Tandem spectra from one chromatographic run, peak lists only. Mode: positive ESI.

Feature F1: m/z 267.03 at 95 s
mz  rel. int.
124.094  49
148.088  28
166.042  35
208.050  100
223.174  25
224.797  62
235.248  25
249.197  49
256.853  23
258.041  26

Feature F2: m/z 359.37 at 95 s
mz  rel. int.
225.259  16
227.266  15
254.148  41
255.158  43
256.155  100
285.211  16
285.975  12
288.262  17
300.146  20
341.022  18

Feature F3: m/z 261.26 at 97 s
mz  rel. int.
131.962  11
150.029  100
202.112  15
215.005  53
216.094  12
229.111  48
231.000  30
232.978  12
243.128  41
243.993  13

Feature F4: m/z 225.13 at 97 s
mz  rel. int.
120.074  4
165.067  4
166.147  18
179.193  3
204.789  2
207.059  3
218.900  20
219.774  100
221.836  2
223.169  2

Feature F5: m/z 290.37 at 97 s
mz  rel. int.
187.109  11
213.102  6
215.078  6
230.267  29
231.093  79
232.138  10
272.156  7
274.206  14
275.098  100
276.028  15

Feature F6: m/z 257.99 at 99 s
mz  rel. int.
154.972  18
155.942  19
171.140  13
185.025  11
212.168  14
226.170  41
234.802  100
239.973  25
243.154  11
243.836  34

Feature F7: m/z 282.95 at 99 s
mz  rel. int.
168.023  10
189.054  11
209.793  11
224.014  5
250.117  8
259.721  100
272.215  6
272.828  20
276.094  5
277.252  45

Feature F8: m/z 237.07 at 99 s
mz  rel. int.
132.960  30
145.091  27
162.065  72
190.935  37
196.128  21
202.856  28
207.993  40
209.093  51
219.190  100
237.074  34

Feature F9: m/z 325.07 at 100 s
mz  rel. int.
186.974  11
189.105  28
233.068  16
288.218  12
296.875  10
301.212  15
301.855  100
306.867  13
309.965  14
319.244  13

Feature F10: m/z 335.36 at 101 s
mz  rel. int.
230.200  24
232.285  41
274.886  22
276.124  100
299.134  37
302.205  40
304.772  22
308.131  19
317.183  31
320.054  36

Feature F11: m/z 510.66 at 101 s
mz  rel. int.
229.157  70
450.945  32
463.818  54
474.278  56
490.667  42
491.460  36
492.226  100
493.134  39
496.006  44
502.325  34

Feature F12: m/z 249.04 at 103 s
mz  rel. int.
133.171  10
177.027  10
189.052  100
193.172  12
203.212  27
205.105  13
216.949  9
221.021  13
230.972  70
234.836  9

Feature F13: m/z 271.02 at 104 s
mz  rel. int.
137.086  19
184.084  18
197.223  12
212.107  14
228.159  42
233.023  13
241.021  14
242.889  20
253.199  31
256.121  100

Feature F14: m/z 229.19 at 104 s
mz  rel. int.
134.993  48
138.982  5
142.179  5
170.156  10
182.976  17
185.100  100
186.206  8
200.955  7
211.036  35
220.006  18

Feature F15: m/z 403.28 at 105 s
mz  rel. int.
227.050  13
244.942  13
304.951  23
306.767  10
357.130  11
365.100  18
367.059  13
379.108  23
379.752  100
383.943  30

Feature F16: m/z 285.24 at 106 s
mz  rel. int.
197.013  31
222.990  3
226.058  45
241.083  28
256.855  4
261.136  3
261.859  14
267.001  7
270.076  100
270.985  8

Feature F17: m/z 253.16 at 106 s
mz  rel. int.
177.034  4
190.785  19
203.868  3
207.054  21
217.022  4
224.865  100
225.870  5
235.059  50
235.852  6
241.769  8

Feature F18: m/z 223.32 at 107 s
mz  rel. int.
117.070  47
148.839  14
162.956  16
176.976  29
195.247  19
199.938  28
205.114  100
208.948  15
213.902  17
218.844  38

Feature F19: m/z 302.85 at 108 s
mz  rel. int.
159.864  11
200.028  70
243.974  100
257.175  11
259.165  10
267.046  14
274.236  15
285.140  15
286.251  8
288.063  85

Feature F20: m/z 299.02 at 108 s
mz  rel. int.
137.031  6
184.038  6
240.214  100
263.138  52
271.065  7
275.928  14
281.214  22
283.836  12
284.775  29
287.159  10

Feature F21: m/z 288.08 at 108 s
mz  rel. int.
175.040  17
186.087  9
189.944  7
204.219  10
228.918  10
230.146  52
244.102  8
270.294  6
271.282  9
274.068  100

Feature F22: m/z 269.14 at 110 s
mz  rel. int.
135.954  79
137.083  100
176.997  10
205.151  7
212.959  5
223.276  5
229.098  6
237.223  5
241.133  15
251.297  16

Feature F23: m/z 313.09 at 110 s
mz  rel. int.
91.035  8
148.987  21
204.888  37
225.053  7
254.127  100
289.153  8
289.831  22
294.937  14
298.054  6
307.164  19

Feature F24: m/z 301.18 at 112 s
mz  rel. int.
164.845  6
172.100  5
242.258  6
253.213  8
255.190  7
263.160  9
265.112  10
269.041  5
271.257  70
283.213  100

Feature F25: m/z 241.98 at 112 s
mz  rel. int.
103.987  21
179.946  86
197.184  38
199.975  32
210.083  100
214.025  25
224.052  72
228.056  23
231.814  25
232.785  24

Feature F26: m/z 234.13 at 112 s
mz  rel. int.
83.112  23
85.963  12
98.116  100
105.000  38
174.192  10
175.085  22
216.171  17
218.241  15
218.906  15
224.938  17

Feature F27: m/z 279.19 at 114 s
mz  rel. int.
104.018  3
116.056  3
132.934  17
136.052  2
150.070  100
204.103  3
204.790  24
215.842  3
261.122  4
262.180  10

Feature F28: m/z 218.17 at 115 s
mz  rel. int.
98.029  10
126.930  47
145.033  2
158.976  100
200.086  1

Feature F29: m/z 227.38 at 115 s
mz  rel. int.
116.062  17
123.012  12
124.003  23
135.100  10
167.036  12
181.210  16
183.143  31
185.034  20
191.124  29
209.066  100

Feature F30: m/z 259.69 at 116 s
mz  rel. int.
159.997  33
184.901  42
199.960  64
213.118  36
214.188  75
223.258  46
227.056  32
241.094  100
242.102  48
242.873  49

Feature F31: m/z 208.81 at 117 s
mz  rel. int.
131.036  59
139.042  54
149.041  37
165.044  22
167.112  67
181.037  55
191.060  100
191.961  22
194.049  20
196.022  25

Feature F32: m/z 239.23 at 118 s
mz  rel. int.
84.058  100
163.083  9
179.113  5
203.234  10
211.121  57
216.129  14
220.989  24
224.138  5
233.005  6
236.013  10

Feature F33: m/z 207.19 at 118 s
mz  rel. int.
80.903  33
95.017  23
109.108  21
133.085  25
145.005  30
146.939  43
147.993  28
151.049  80
189.109  100
190.089  20

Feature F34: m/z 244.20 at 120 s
mz  rel. int.
166.971  3
185.191  5
198.172  32
209.086  5
212.083  7
226.058  100
227.048  24
229.959  6
231.968  7
236.271  3

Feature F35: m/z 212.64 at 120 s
mz  rel. int.
130.025  49
133.089  99
156.091  55
168.104  87
180.214  55
189.922  47
194.230  100
195.179  71
203.132  59
204.014  46

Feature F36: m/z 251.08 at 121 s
mz  rel. int.
146.858  5
156.894  4
177.172  4
191.198  3
205.046  16
215.192  6
222.875  100
232.996  28
235.927  6
248.071  4

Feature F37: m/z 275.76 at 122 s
mz  rel. int.
200.038  100
202.165  25
218.098  51
229.914  22
232.269  30
244.076  59
247.049  27
252.230  19
257.877  32
266.910  23

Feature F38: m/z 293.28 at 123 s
mz  rel. int.
114.009  16
115.046  8
163.029  3
164.081  4
233.094  19
234.076  23
251.056  4
275.031  14
276.118  100
277.255  8

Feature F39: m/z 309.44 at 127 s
mz  rel. int.
102.065  10
162.058  100
249.970  6
269.757  6
282.339  6
286.164  7
286.960  9
291.022  18
292.193  16
298.158  7

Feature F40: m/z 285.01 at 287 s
mz  rel. int.
177.013  18
223.090  72
235.263  11
249.000  11
252.816  51
256.833  9
267.143  100
269.984  32
270.754  68
272.721  11

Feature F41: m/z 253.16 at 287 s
mz  rel. int.
95.021  25
145.074  18
186.809  20
197.122  63
211.068  26
217.232  32
225.192  67
235.241  100
236.120  21
238.285  22

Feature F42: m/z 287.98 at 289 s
mz  rel. int.
110.847  33
120.848  50
175.119  50
176.922  45
177.980  37
189.068  68
190.102  100
204.199  61
255.919  28
264.757  21

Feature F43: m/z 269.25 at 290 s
mz  rel. int.
155.015  11
205.246  40
208.967  12
215.137  12
219.248  19
223.076  26
233.197  19
237.090  36
241.235  40
251.003  100

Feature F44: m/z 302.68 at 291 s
mz  rel. int.
119.029  12
136.937  9
209.034  78
241.042  9
244.133  39
259.294  15
267.120  31
284.262  18
285.021  100
287.815  22

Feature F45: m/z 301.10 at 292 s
mz  rel. int.
164.901  37
224.152  24
234.989  20
244.111  33
245.158  30
248.065  19
255.209  32
269.149  74
273.303  32
283.083  100

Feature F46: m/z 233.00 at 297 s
mz  rel. int.
93.118  11
149.045  47
161.148  13
163.184  22
172.951  16
175.113  20
177.171  10
215.147  95
217.123  100
217.798  11

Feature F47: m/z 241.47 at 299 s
mz  rel. int.
84.901  22
100.010  10
112.081  10
121.097  11
205.158  19
210.986  11
213.185  31
223.217  100
224.046  22
230.843  12

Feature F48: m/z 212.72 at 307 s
mz  rel. int.
130.052  27
141.021  18
167.069  17
169.861  28
171.168  30
179.883  18
184.146  35
194.857  100
200.917  18
203.012  22

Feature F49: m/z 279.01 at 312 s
mz  rel. int.
120.138  2
148.989  27
166.856  2
204.205  36
204.910  100
233.240  2
243.038  2
251.313  3
256.143  2
261.235  4

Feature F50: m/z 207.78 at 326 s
mz  rel. int.
80.961  40
94.920  71
105.065  47
123.090  41
147.937  32
166.118  30
180.027  31
184.913  34
189.004  100
190.000  48

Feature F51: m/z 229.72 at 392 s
mz  rel. int.
104.975  27
135.952  36
150.821  100
169.086  29
186.010  49
188.104  24
193.030  25
202.163  29
211.150  59
212.160  30

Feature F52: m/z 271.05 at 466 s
mz  rel. int.
135.091  7
146.915  6
194.889  8
201.012  6
215.152  6
229.768  9
239.144  100
249.132  7
253.112  23
254.249  8

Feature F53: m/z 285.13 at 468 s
mz  rel. int.
154.097  7
177.185  7
205.190  16
223.129  71
235.103  17
239.147  22
248.916  5
252.969  28
257.228  5
267.074  100

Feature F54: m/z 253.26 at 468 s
mz  rel. int.
133.072  10
161.176  9
179.187  9
193.928  10
211.217  20
217.053  14
219.929  15
225.076  51
229.788  9
235.138  100

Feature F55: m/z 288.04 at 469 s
mz  rel. int.
109.126  38
111.124  33
175.204  74
177.058  68
178.164  100
203.125  73
204.116  82
269.226  27
270.095  61
270.929  42

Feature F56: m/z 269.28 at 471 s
mz  rel. int.
155.076  13
176.943  9
205.097  54
215.229  18
219.162  7
223.277  32
233.225  26
236.953  40
241.188  54
251.042  100

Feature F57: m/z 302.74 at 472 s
mz  rel. int.
191.186  9
199.249  8
208.990  45
266.987  29
273.317  7
275.227  7
279.757  9
285.210  100
286.181  10
294.857  8

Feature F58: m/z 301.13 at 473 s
mz  rel. int.
131.117  28
161.111  35
172.932  33
175.073  21
245.051  32
255.316  77
269.164  43
271.705  38
272.810  41
282.935  100

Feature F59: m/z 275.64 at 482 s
mz  rel. int.
95.057  13
175.121  18
177.176  17
192.010  17
194.983  31
195.975  14
201.130  19
219.148  14
257.211  100
272.039  18

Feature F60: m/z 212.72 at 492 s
mz  rel. int.
129.909  19
142.158  16
149.181  22
155.133  22
156.066  59
157.118  16
167.088  26
170.187  23
195.100  100
202.053  20

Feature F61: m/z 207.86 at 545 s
mz  rel. int.
94.929  9
96.089  13
109.142  15
146.151  11
164.892  21
179.187  9
180.142  14
190.028  100
191.227  9
202.787  8

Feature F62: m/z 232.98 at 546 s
mz  rel. int.
149.103  13
150.869  9
159.132  12
161.078  12
163.108  9
173.026  27
189.133  8
205.179  21
215.054  57
217.215  100

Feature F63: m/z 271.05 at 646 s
mz  rel. int.
134.975  17
155.156  13
172.973  14
175.091  37
211.222  22
229.045  38
239.121  100
253.111  62
254.081  14
262.195  25

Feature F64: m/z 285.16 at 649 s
mz  rel. int.
177.176  7
223.012  29
225.195  7
229.105  9
235.225  19
239.022  18
243.058  10
249.030  14
253.150  18
266.939  100

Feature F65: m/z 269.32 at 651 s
mz  rel. int.
155.043  10
191.112  10
205.187  46
209.161  13
215.184  9
219.247  13
233.196  26
237.035  41
241.188  49
251.102  100

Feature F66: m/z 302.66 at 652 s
mz  rel. int.
209.178  52
224.071  60
225.017  19
233.804  19
244.193  57
257.168  21
267.225  63
284.125  72
284.919  78
293.285  100

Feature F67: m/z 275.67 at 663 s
mz  rel. int.
119.989  17
195.155  25
197.059  31
215.074  15
217.149  22
238.949  16
248.305  19
257.022  100
257.757  15
267.251  59

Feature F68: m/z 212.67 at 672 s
mz  rel. int.
142.092  42
154.993  42
155.867  77
163.004  64
166.142  75
170.110  40
184.969  54
194.235  70
195.145  100
203.025  44

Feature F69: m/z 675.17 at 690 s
mz  rel. int.
419.137  25
420.196  71
447.242  62
448.002  59
465.122  38
533.023  29
562.292  44
647.186  100
657.205  31
658.234  71

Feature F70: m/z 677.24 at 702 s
mz  rel. int.
421.146  26
422.162  26
448.192  51
449.082  48
450.091  36
563.167  26
648.293  39
649.300  44
659.215  63
660.144  100

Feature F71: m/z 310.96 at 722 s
mz  rel. int.
234.746  53
250.991  27
251.877  28
253.183  25
275.241  34
280.884  26
292.136  41
293.187  100
294.155  33
301.951  15

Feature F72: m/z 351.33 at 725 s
mz  rel. int.
195.090  14
235.108  28
253.122  9
281.142  34
282.328  3
291.309  4
314.996  3
333.219  100
334.367  9
342.252  3

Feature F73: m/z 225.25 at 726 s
mz  rel. int.
95.008  21
116.964  100
145.035  18
168.924  42
178.891  28
189.019  46
193.214  22
196.983  20
198.034  48
207.161  96

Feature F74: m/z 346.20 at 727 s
mz  rel. int.
155.034  20
172.943  100
256.728  10
275.267  30
279.186  10
292.975  39
301.939  12
310.990  44
327.965  12
328.845  15

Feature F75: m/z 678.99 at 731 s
mz  rel. int.
350.827  9
450.145  7
451.077  13
452.028  13
515.154  11
621.217  10
650.273  10
661.271  100
662.367  18
663.433  11

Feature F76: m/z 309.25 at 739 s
mz  rel. int.
167.196  6
177.145  4
195.053  5
244.961  5
267.010  4
290.704  12
291.327  100
292.170  5
293.059  5
300.307  8

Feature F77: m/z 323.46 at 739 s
mz  rel. int.
161.186  6
250.035  5
257.711  6
269.284  6
294.851  13
305.267  100
306.335  5
314.264  12
315.272  7
319.055  5

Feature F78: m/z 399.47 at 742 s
mz  rel. int.
142.952  15
217.118  25
222.885  100
287.114  45
361.383  11
375.719  12
382.122  12
383.292  18
390.060  11
391.080  12

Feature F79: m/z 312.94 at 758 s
mz  rel. int.
90.874  15
149.071  69
204.861  100
224.231  22
237.914  15
253.767  9
269.280  17
271.076  19
277.030  9
295.240  60

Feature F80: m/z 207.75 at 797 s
mz  rel. int.
80.952  43
81.920  13
95.131  40
109.080  37
123.103  50
137.077  40
151.026  15
151.905  21
189.191  100
190.078  79

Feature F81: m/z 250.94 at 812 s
mz  rel. int.
127.101  23
163.126  29
170.061  32
177.064  26
205.135  45
209.033  23
223.012  69
227.075  26
233.203  100
236.126  51

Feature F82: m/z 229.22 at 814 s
mz  rel. int.
107.916  4
150.999  10
169.166  6
175.014  17
176.026  4
185.240  6
192.992  67
194.213  8
211.007  100
212.210  8

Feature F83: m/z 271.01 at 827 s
mz  rel. int.
116.069  16
158.163  23
205.764  15
214.152  19
217.130  19
239.093  100
243.137  33
253.315  38
256.950  16
261.941  35

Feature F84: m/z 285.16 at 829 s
mz  rel. int.
187.085  7
222.899  31
227.117  12
243.213  11
249.203  6
252.970  28
261.174  7
267.093  76
270.188  10
270.822  100

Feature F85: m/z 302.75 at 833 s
mz  rel. int.
188.958  19
208.946  69
226.011  13
229.291  29
245.138  10
267.047  58
274.984  55
280.984  14
283.998  33
285.079  100

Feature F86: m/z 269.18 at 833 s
mz  rel. int.
121.942  18
155.006  17
205.010  36
215.274  19
219.255  22
223.052  43
233.196  42
237.128  45
241.162  78
251.085  100

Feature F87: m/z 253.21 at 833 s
mz  rel. int.
109.114  8
150.922  10
154.983  11
191.105  6
197.078  7
207.168  8
211.247  17
217.135  17
224.971  25
235.097  100

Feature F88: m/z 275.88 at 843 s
mz  rel. int.
133.014  22
145.104  20
146.042  28
148.086  21
159.150  24
197.098  24
199.071  19
239.146  26
257.076  73
258.101  100

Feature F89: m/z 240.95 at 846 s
mz  rel. int.
102.083  16
106.089  15
141.010  17
146.940  38
162.053  38
182.951  18
185.207  39
213.189  13
222.938  100
228.972  13

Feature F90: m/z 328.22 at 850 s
mz  rel. int.
189.085  2
198.904  1
233.854  1
257.260  3
275.244  57
293.083  100
309.945  6
311.147  2

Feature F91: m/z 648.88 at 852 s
mz  rel. int.
308.976  20
357.352  100
365.878  43
475.412  47
512.802  38
535.222  27
555.186  24
613.091  66
617.275  69
631.468  33

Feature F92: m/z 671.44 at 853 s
mz  rel. int.
347.131  4
365.163  11
421.281  6
509.293  100
510.340  24

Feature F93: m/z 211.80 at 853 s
mz  rel. int.
69.047  37
80.959  67
95.038  71
109.044  40
138.074  52
154.939  100
156.100  42
169.118  50
170.158  34
193.843  39

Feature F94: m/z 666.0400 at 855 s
mz  rel. int.
440.309  30
465.212  59
481.235  38
503.405  63
552.825  42
553.659  29
580.553  32
619.114  35
620.717  48
647.165  100

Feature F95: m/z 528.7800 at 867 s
mz  rel. int.
194.959  55
425.486  45
453.161  55
479.150  55
493.223  78
496.400  66
500.307  44
505.963  86
510.612  79
511.245  100

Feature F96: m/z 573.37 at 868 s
mz  rel. int.
198.932  14
228.920  13
271.005  72
272.052  5
289.080  64
290.097  4
345.093  100
346.049  10
555.284  4
556.328  4

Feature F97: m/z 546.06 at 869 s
mz  rel. int.
303.250  19
366.678  23
384.111  30
468.209  40
488.430  23
499.388  29
502.291  30
510.137  23
513.400  100
531.360  33

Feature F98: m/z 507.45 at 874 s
mz  rel. int.
185.048  24
203.084  100
204.073  5
259.120  87
260.018  8
345.167  47
346.114  6
469.857  11
479.868  4
489.062  13

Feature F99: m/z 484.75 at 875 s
mz  rel. int.
339.395  36
391.103  35
393.441  44
426.453  42
454.286  46
456.234  32
457.396  30
465.840  30
467.171  40
469.230  100

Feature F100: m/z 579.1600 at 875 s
mz  rel. int.
243.178  10
261.262  16
279.214  2
335.281  4
353.157  46
425.410  2
469.180  3
487.188  3
543.190  7
561.138  100

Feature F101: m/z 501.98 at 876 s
mz  rel. int.
199.016  100
333.206  13
409.333  26
459.417  13
463.441  15
470.202  11
473.431  13
483.272  42
484.028  14
487.587  23

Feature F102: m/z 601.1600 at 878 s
mz  rel. int.
267.252  1
323.112  1
341.081  14
359.352  1
375.326  34
478.385  2
503.524  3
513.157  1
565.418  1
583.138  100

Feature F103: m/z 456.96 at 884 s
mz  rel. int.
341.260  27
375.382  42
381.754  28
413.744  25
427.251  26
429.419  42
440.302  43
442.190  100
447.658  40
455.152  27

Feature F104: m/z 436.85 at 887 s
mz  rel. int.
144.080  57
184.141  19
341.959  31
363.324  20
368.846  20
400.267  28
419.222  46
421.437  26
422.272  100
435.333  37

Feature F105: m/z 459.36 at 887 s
mz  rel. int.
185.086  25
203.000  100
204.106  4
259.065  54
297.283  14
415.398  3
441.085  15
444.291  5
445.224  6
449.980  6

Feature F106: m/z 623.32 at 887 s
mz  rel. int.
198.984  11
271.067  100
272.126  4
311.076  3
345.132  48
346.178  4
515.419  4
567.444  4
603.178  7
605.377  7

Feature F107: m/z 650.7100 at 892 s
mz  rel. int.
512.769  35
558.874  17
574.195  14
578.291  17
606.453  16
615.166  100
618.234  45
631.616  16
633.599  14
635.325  15

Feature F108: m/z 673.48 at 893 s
mz  rel. int.
259.286  1
347.135  3
365.177  11
366.269  2
421.233  6
511.351  100
512.330  24

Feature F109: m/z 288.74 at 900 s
mz  rel. int.
175.051  48
178.085  33
190.003  34
198.838  32
203.086  66
218.178  33
242.280  63
253.214  40
270.247  86
271.221  100

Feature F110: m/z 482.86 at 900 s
mz  rel. int.
338.268  37
423.266  23
434.693  15
454.352  15
458.085  18
464.254  37
465.353  37
467.164  29
468.709  100
473.222  84

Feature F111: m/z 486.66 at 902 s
mz  rel. int.
282.068  46
345.056  33
379.130  71
403.180  41
419.211  35
459.445  56
461.528  71
468.242  68
469.405  100
477.379  81

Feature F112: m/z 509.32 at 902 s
mz  rel. int.
185.031  18
199.129  3
203.020  100
204.013  3
259.099  88
347.161  33
348.335  3
401.310  6
453.258  4
491.470  9

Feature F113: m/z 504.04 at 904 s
mz  rel. int.
194.995  100
259.319  21
267.847  14
311.332  35
319.171  35
331.092  16
424.353  18
476.243  14
485.203  49
495.102  20

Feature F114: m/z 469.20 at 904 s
mz  rel. int.
173.105  11
213.140  11
215.141  36
233.147  24
307.178  100
323.310  15
341.306  18
415.268  31
433.311  21
451.309  35

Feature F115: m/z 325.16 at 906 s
mz  rel. int.
120.989  5
135.034  8
147.067  3
149.062  6
173.111  4
205.142  6
215.151  41
233.179  100
251.201  11
307.157  29

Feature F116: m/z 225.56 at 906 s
mz  rel. int.
81.075  26
95.035  69
117.020  100
151.040  43
155.072  31
169.119  42
189.219  38
193.147  27
196.985  23
197.928  39

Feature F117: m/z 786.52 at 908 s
mz  rel. int.
403.263  2
629.507  11
630.577  4
689.445  100
690.578  26
726.476  40
727.488  12

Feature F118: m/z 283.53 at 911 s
mz  rel. int.
88.042  100
102.071  20
201.216  9
214.067  10
219.055  9
223.134  11
247.127  27
250.976  39
265.246  75
266.105  11

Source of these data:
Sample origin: Okeania erythroflocculosa
Instrument: LTQ Advantage Max spectrometer
Study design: Cyanobacterium Okeania erythroflocculosa was analysed by mass spectrometry, likely for natural product discovery with GNPS molecular networking.
Sample: method: LTQ Advantage Max
Dataset: Cyanobacteria, Okeania erythroflocculosa
